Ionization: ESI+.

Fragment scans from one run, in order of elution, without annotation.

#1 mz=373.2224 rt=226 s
83.086 16
99.076 13
125.090 12
143.103 17
157.086 15
183.097 10
185.118 10
190.110 12
245.143 20
267.147 12
288.850 10
337.218 12
338.206 14
373.219 100

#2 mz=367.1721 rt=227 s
99.042 11
125.058 9
125.086 10
157.124 9
165.084 13
189.105 9
192.094 12
265.146 10
267.159 14
313.970 11
349.233 11
365.137 15
365.199 36
367.173 100

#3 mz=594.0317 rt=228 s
87.042 34
89.058 54
133.084 41
139.038 24
155.095 28
166.088 37
167.067 29
177.113 37
184.072 46
221.138 50
339.129 24
349.200 26
591.337 100
592.319 32

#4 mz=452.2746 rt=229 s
89.057 23
133.082 19
173.096 16
277.142 23
293.135 28
335.184 45
393.224 18
431.200 19
433.250 16
434.261 19
435.259 24
449.254 51
450.251 45
452.269 100

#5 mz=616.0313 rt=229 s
89.057 100
102.067 71
199.122 56
245.934 66
247.931 68
269.930 50
274.931 54
287.949 66
351.958 71
393.969 74
413.969 58
540.006 84
613.312 59
614.327 62

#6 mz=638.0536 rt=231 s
89.057 42
133.084 100
146.093 38
155.098 32
168.104 27
177.111 77
184.073 37
199.126 24
212.133 16
221.138 31
243.149 37
635.367 37
636.309 27
636.371 20

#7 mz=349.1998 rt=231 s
99.042 4
127.006 4
137.091 3
165.088 5
181.061 3
257.147 4
291.089 3
293.113 3
307.138 3
313.173 4
333.195 3
347.151 4
347.188 4
349.197 100

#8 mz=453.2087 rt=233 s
107.084 3
141.084 7
149.094 5
183.102 5
209.076 19
225.108 4
251.127 5
309.165 7
335.181 13
336.182 4
393.223 9
433.256 9
451.267 100
453.212 71

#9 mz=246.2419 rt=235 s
107.086 11
119.080 5
132.025 5
138.122 10
171.095 10
189.072 6
209.151 10
211.084 6
214.083 8
226.109 6
227.184 15
229.226 7
244.131 6
246.244 100

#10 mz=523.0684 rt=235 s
89.055 27
102.065 43
124.078 47
133.084 100
136.086 15
155.098 33
166.093 22
177.115 46
284.146 14
503.266 16
520.301 21
520.349 22
521.273 62
521.311 95

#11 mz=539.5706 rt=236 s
89.058 25
99.041 8
102.067 11
124.078 10
133.080 11
143.105 8
155.100 16
158.092 13
177.112 25
297.170 8
501.780 9
536.325 29
537.234 14
537.340 100

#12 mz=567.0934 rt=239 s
89.058 67
124.076 22
133.085 43
155.099 16
167.066 12
177.111 69
221.141 33
223.137 12
265.166 15
513.258 12
563.349 15
564.354 22
565.298 37
565.371 100

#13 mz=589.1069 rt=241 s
87.041 46
89.058 84
102.066 68
123.078 29
124.080 37
133.085 100
155.101 98
168.105 31
177.111 80
221.136 91
243.164 30
443.199 41
551.308 37
587.315 30

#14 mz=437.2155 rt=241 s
129.990 4
155.106 6
205.121 5
285.020 4
320.098 4
333.088 4
377.227 4
389.262 5
404.252 4
417.260 12
419.240 4
435.241 36
435.271 100
437.213 52

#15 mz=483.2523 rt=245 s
99.040 11
123.040 16
143.104 14
173.082 11
211.120 13
250.187 12
283.163 13
295.229 11
437.212 12
449.247 31
480.278 11
481.213 25
481.267 40
483.257 100

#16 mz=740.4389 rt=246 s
86.093 8
143.101 7
151.086 6
184.072 100
191.108 7
193.119 7
202.126 6
418.181 7
737.395 10
737.437 11
737.497 7
738.388 9
738.459 10
740.428 25

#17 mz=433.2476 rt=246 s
135.080 16
148.116 17
163.108 15
189.117 18
195.098 15
227.125 100
245.137 74
246.137 18
333.167 19
397.224 28
413.221 17
415.232 57
431.242 72
431.323 17

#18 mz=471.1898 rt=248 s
89.055 14
99.041 21
169.122 14
171.033 16
209.046 15
227.057 25
227.130 18
241.085 14
245.073 14
301.092 23
415.260 15
469.240 24
469.280 17
471.187 100

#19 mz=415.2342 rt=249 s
83.083 10
90.050 10
97.100 10
99.042 10
125.095 30
147.079 11
172.078 11
183.096 12
189.115 17
221.166 10
227.127 19
399.202 12
413.244 18
415.236 100

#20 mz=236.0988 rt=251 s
97.099 7
112.954 8
125.095 23
133.099 7
146.059 7
153.025 8
174.047 9
175.084 12
193.022 12
203.080 8
207.054 8
209.048 27
227.059 29
236.099 100

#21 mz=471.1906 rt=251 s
111.079 7
209.047 18
213.108 11
217.125 8
227.058 21
227.126 12
245.071 26
263.079 17
301.092 21
437.294 8
455.220 15
468.272 9
469.253 14
471.191 100

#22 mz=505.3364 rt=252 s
99.041 10
123.041 19
151.110 15
183.102 21
189.109 11
209.148 12
227.127 24
251.123 10
279.121 12
488.265 11
489.134 11
489.281 16
503.291 28
505.329 100

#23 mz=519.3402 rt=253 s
89.056 40
133.082 27
149.098 40
297.176 22
312.122 22
361.199 26
363.211 27
417.232 23
484.246 27
500.275 35
516.286 24
517.209 27
517.276 87
517.315 100

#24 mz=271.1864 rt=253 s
125.094 5
127.072 7
133.063 6
137.129 11
142.999 5
151.113 6
169.106 6
182.095 7
193.026 6
195.174 7
211.083 8
220.102 8
235.173 6
271.187 100

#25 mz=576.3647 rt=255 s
83.083 34
89.054 34
133.083 71
135.077 35
213.111 39
245.150 42
267.157 55
291.155 46
308.189 36
539.353 35
561.298 54
573.306 100
573.361 84
574.356 57

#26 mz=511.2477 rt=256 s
86.082 12
165.095 11
207.132 13
209.150 20
225.075 15
227.169 13
281.134 11
393.226 11
455.307 11
477.264 11
508.272 30
509.265 46
509.307 41
511.252 100

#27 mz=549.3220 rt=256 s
109.097 26
146.087 26
191.107 34
205.129 26
211.099 23
249.153 23
335.192 29
359.160 40
515.307 31
531.280 38
547.250 57
547.287 100
547.316 73
547.363 61

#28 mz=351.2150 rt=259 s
85.063 4
95.087 4
137.129 4
155.060 4
171.134 4
179.071 4
287.199 5
308.162 4
317.211 7
336.166 4
349.186 10
349.239 4
349.676 4
351.211 100

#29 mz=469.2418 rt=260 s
99.040 11
135.079 14
153.089 21
163.107 15
177.123 11
183.100 11
229.074 16
285.144 15
376.228 11
383.293 11
417.283 11
466.285 18
467.244 48
469.240 100

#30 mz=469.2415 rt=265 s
101.053 12
133.100 8
167.102 12
193.084 7
211.134 7
211.170 7
217.165 7
240.174 9
321.170 8
371.215 9
466.239 8
466.747 10
467.278 22
469.236 100

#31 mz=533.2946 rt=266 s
101.059 35
125.058 37
133.087 44
144.074 37
177.113 49
221.149 31
277.147 33
331.183 37
515.278 41
516.279 47
519.327 34
531.260 85
531.292 100
531.334 42

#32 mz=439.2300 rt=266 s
181.130 5
222.104 5
240.126 6
241.071 5
246.127 6
280.160 5
312.120 6
394.182 5
419.214 6
436.271 9
437.195 6
437.251 15
437.271 15
439.229 100

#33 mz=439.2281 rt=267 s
131.082 8
147.051 6
155.109 7
193.087 6
207.137 8
221.182 7
293.220 7
294.113 7
425.257 10
436.276 25
437.213 12
437.242 19
437.281 20
439.229 100

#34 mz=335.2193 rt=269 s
93.072 8
125.094 12
141.068 8
157.029 8
180.068 8
213.043 9
224.089 9
255.143 8
277.183 8
290.196 8
297.685 7
312.671 8
333.201 19
335.216 100

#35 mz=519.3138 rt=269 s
111.085 19
155.106 21
177.114 20
359.210 64
373.215 44
447.262 22
483.300 35
501.259 21
501.306 31
503.293 19
503.323 29
516.292 18
517.277 87
517.316 100

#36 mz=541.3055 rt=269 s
89.056 50
101.054 61
125.098 47
133.087 72
147.115 43
149.100 41
151.112 50
205.122 55
221.150 49
235.093 43
395.203 41
498.479 57
523.306 64
539.261 100

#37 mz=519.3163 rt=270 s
95.084 15
107.083 15
123.079 17
133.101 14
143.105 13
171.104 20
245.139 16
266.148 16
341.192 15
359.234 28
373.216 26
501.326 18
502.304 21
517.307 100

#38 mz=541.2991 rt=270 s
85.063 12
133.101 12
135.081 13
159.118 13
213.105 11
227.192 13
235.092 13
385.217 13
387.248 11
461.273 11
523.352 17
539.260 18
539.337 13
541.301 100

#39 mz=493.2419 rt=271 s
89.058 4
125.094 4
155.087 7
207.142 4
245.136 6
249.108 14
283.153 6
289.160 7
305.135 6
363.153 5
473.293 6
490.283 8
491.268 27
493.239 100

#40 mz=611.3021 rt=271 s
89.059 21
119.084 12
133.084 32
225.071 18
280.167 13
300.123 13
319.153 11
365.154 15
423.195 13
608.311 14
608.340 12
609.322 50
609.364 41
611.307 100

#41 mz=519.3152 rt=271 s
171.103 33
175.095 30
189.098 27
207.098 26
221.111 26
245.071 31
245.139 41
277.178 28
361.197 30
387.234 50
501.317 28
517.231 31
517.281 100
517.320 93

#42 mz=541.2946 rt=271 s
129.069 15
133.085 20
211.081 17
218.145 13
305.160 19
308.168 12
332.149 14
351.162 14
381.193 20
387.239 22
397.240 13
538.298 13
539.302 16
541.300 100

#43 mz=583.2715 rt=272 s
123.077 12
133.087 19
153.086 9
189.109 11
261.185 10
409.179 25
549.301 10
551.319 9
567.288 11
580.333 16
580.380 10
580.681 9
581.316 38
583.273 100

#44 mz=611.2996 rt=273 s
123.044 15
203.070 13
225.072 17
263.059 13
277.140 12
285.181 15
375.741 12
423.196 19
590.335 13
608.294 15
608.862 12
609.336 82
609.674 12
611.307 100

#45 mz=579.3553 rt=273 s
123.041 13
125.095 11
133.086 16
149.129 11
167.107 12
179.104 12
210.124 11
395.171 13
413.249 14
561.373 11
576.313 18
576.345 12
577.333 67
579.351 100

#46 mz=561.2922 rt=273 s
80.050 37
89.056 54
117.089 45
133.075 32
166.090 32
209.146 34
213.109 55
227.128 82
373.185 50
401.219 45
526.274 35
543.274 88
559.279 61
559.331 100

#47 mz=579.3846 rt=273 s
83.042 10
89.062 15
101.055 15
127.074 11
173.104 10
183.099 16
307.192 11
335.174 12
335.217 11
405.232 13
547.225 11
576.322 17
577.268 22
577.330 100

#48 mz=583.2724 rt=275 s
124.081 11
171.102 10
175.105 11
227.132 19
295.157 10
317.210 11
396.171 11
563.311 11
580.307 11
580.355 34
581.256 13
581.299 50
581.348 22
583.271 100

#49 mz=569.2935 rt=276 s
89.059 5
97.064 4
99.040 5
125.094 5
133.082 6
227.129 8
381.198 5
395.201 10
396.207 5
514.272 5
566.369 7
567.271 11
567.311 16
569.293 100

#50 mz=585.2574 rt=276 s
87.041 16
99.040 20
115.073 24
125.093 17
131.086 15
227.124 24
239.160 16
255.055 15
309.175 16
423.241 17
451.301 17
582.286 16
583.275 100
583.324 57

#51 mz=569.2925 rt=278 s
87.044 7
211.094 5
341.681 5
355.140 5
363.219 4
380.216 5
381.191 7
399.245 5
416.241 5
566.270 5
566.375 5
567.315 8
567.348 11
569.297 100

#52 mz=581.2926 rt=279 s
117.088 11
123.076 9
158.086 11
188.008 12
257.190 10
401.287 9
406.218 9
463.254 11
469.266 9
566.237 12
578.313 18
578.348 27
579.348 65
581.295 100

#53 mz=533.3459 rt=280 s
99.042 21
133.084 21
191.123 20
193.123 20
227.131 26
228.130 20
245.141 19
264.217 19
337.188 27
374.229 20
393.213 18
518.319 21
531.293 100
531.362 34

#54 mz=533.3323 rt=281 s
89.058 24
125.094 23
189.111 22
245.139 28
345.225 51
355.212 25
373.222 100
374.226 29
387.240 58
497.315 41
515.316 94
516.322 36
531.255 27
531.295 71

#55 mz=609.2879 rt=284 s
89.055 5
133.084 12
210.081 6
227.131 10
245.069 6
423.200 6
435.201 5
477.746 6
532.312 5
606.328 8
607.267 6
607.311 7
607.354 17
609.287 100

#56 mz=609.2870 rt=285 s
89.056 10
125.094 4
133.084 5
166.091 4
173.115 4
209.078 7
393.248 4
423.197 5
435.196 5
571.362 4
606.326 9
607.317 15
607.352 9
609.289 100

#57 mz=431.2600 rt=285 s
85.063 9
97.089 9
133.062 100
137.094 14
153.098 9
175.103 11
279.124 17
297.139 13
298.143 13
310.665 10
318.164 11
429.224 20
429.295 16
431.255 82

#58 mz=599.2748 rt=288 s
89.057 38
117.085 19
129.091 18
133.067 14
133.084 18
177.109 30
227.057 13
227.122 21
301.105 15
425.181 13
596.328 13
597.308 43
597.358 39
599.271 100

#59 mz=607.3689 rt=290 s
89.058 12
115.071 12
125.096 10
168.103 8
177.107 11
369.201 7
387.239 8
587.347 7
604.331 17
604.388 21
605.273 12
605.327 24
605.389 26
607.370 100

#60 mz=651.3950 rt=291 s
157.087 8
173.119 8
184.071 9
207.145 7
283.167 9
315.158 7
321.184 6
409.221 9
631.389 7
648.382 7
649.288 8
649.349 20
649.398 8
651.392 100
